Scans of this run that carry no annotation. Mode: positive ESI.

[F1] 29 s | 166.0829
mz        I
79.055    3
91.053    4
93.068    4
103.053   64
104.057   5
105.043   3
120.079   100
121.082   10

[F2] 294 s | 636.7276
mz        I
227.116   5
241.132   8
299.137   12
320.097   4
321.101   5
336.121   100
337.124   23
457.159   10
475.172   33
476.175   12

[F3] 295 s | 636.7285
mz        I
227.113   6
241.130   6
299.133   26
321.098   8
336.121   100
337.124   21
338.130   4
457.161   12
475.170   34
476.172   8
602.023   9

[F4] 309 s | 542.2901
mz        I
103.037   4
162.110   100
163.115   11
339.171   5
381.180   7
382.180   3
483.216   14
484.219   8

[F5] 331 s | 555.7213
mz        I
227.113   6
292.094   7
299.141   7
313.153   60
314.152   11
321.095   11
322.100   4
336.120   100
337.124   17
457.156   6
475.172   8
476.172   5

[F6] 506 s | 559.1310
mz        I
184.886   3
357.074   5
559.130   100

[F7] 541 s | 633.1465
mz        I
225.045   5
355.069   6
633.149   100

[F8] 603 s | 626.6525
mz        I
190.899   8
456.991   6
476.998   7
477.988   6
478.991   6
540.008   5
541.004   17
542.011   9
559.016   11
560.027   5
622.028   5
623.031   100
624.033   74
625.036   10

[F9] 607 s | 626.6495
mz        I
190.900   15
373.965   5
393.978   5
413.969   4
476.987   4
478.991   7
541.007   14
542.013   9
559.018   5
622.030   6
622.964   5
623.032   100
624.034   97
625.034   10

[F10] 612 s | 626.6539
mz        I
190.899   9
393.970   4
477.000   4
477.989   5
478.991   4
540.004   5
541.011   13
542.017   6
559.018   5
622.034   7
622.961   4
623.032   100
624.033   79
625.036   8

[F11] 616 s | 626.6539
mz        I
190.901   12
394.969   6
413.974   4
456.987   5
457.990   4
458.990   3
476.997   6
477.984   6
541.007   12
542.012   11
622.033   6
623.029   98
624.034   100
625.044   6

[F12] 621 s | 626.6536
mz        I
190.898   7
331.950   7
393.964   3
477.985   4
478.993   4
540.007   5
541.010   12
542.006   7
559.018   8
560.019   6
622.029   6
623.032   100
624.034   71
625.033   11

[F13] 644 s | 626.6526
mz        I
190.899   5
393.965   5
414.982   4
476.998   4
477.994   6
478.992   5
540.013   4
541.007   18
542.011   7
559.021   6
622.030   4
623.031   100
624.033   73
625.039   5

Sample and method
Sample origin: Homo sapiens
Mass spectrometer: impact
Treatment: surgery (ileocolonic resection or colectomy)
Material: feces
Clinical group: Crohn's disease
Study: SEED Grants - IBD Fecal
